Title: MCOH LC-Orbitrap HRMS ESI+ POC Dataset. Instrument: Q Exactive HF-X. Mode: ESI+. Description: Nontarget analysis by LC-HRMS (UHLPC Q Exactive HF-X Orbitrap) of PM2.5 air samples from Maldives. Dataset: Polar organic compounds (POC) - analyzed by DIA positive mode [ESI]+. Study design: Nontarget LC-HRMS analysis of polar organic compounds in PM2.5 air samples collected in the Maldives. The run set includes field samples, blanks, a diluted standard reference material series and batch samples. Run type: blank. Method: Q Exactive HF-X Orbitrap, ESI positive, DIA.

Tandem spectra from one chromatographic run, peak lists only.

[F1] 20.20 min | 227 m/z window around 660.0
strong (>30%): 563.503 210.149 182.154 100.115
medium (5-30%): 209.165 128.954 95.090 83.093 57.070 55.055

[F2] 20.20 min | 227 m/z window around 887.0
strong (>30%): 371.101 359.028 299.062 285.010 225.043 167.055 91.063 73.047
medium (5-30%): 445.120 355.070

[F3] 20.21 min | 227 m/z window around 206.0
strong (>30%): 100.115 78.999
medium (5-30%): 107.050 98.988 95.053 83.093 62.982 59.049 57.070 55.055

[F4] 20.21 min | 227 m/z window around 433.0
strong (>30%): 100.115 98.988 83.093 55.055
medium (5-30%): 210.149 182.154 111.044 107.050 82.073 57.070

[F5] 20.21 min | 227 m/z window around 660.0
strong (>30%): 563.503 210.149 182.154 100.115
medium (5-30%): 209.165 95.090 83.093 81.077 57.070 55.055

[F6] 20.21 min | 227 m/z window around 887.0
strong (>30%): 371.101 359.028 299.062 285.010 225.043 167.055 91.063 73.047
medium (5-30%): 445.120 355.070

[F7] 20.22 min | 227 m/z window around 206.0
strong (>30%): 100.115 78.999
medium (5-30%): 107.050 98.988 95.053 83.093 62.982 62.929 57.070 55.055

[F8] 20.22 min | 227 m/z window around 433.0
strong (>30%): 100.116 98.988 83.093 55.055
medium (5-30%): 210.149 182.154 111.044 107.050 82.073 57.070

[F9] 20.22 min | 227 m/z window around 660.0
strong (>30%): 563.503 210.149 182.154 100.115
medium (5-30%): 209.165 128.953 95.090 83.093 57.070 55.055

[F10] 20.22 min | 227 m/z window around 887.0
strong (>30%): 371.101 359.028 299.062 285.010 225.043 167.056 91.063 73.047
medium (5-30%): 834.220 198.974

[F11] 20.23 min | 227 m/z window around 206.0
strong (>30%): 100.115 78.999
medium (5-30%): 107.050 98.988 95.053 91.059 83.093 62.982 57.070 55.055

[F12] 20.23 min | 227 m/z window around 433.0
strong (>30%): 100.116 98.988 55.055
medium (5-30%): 210.149 182.154 111.044 107.050 83.093 82.073 57.070
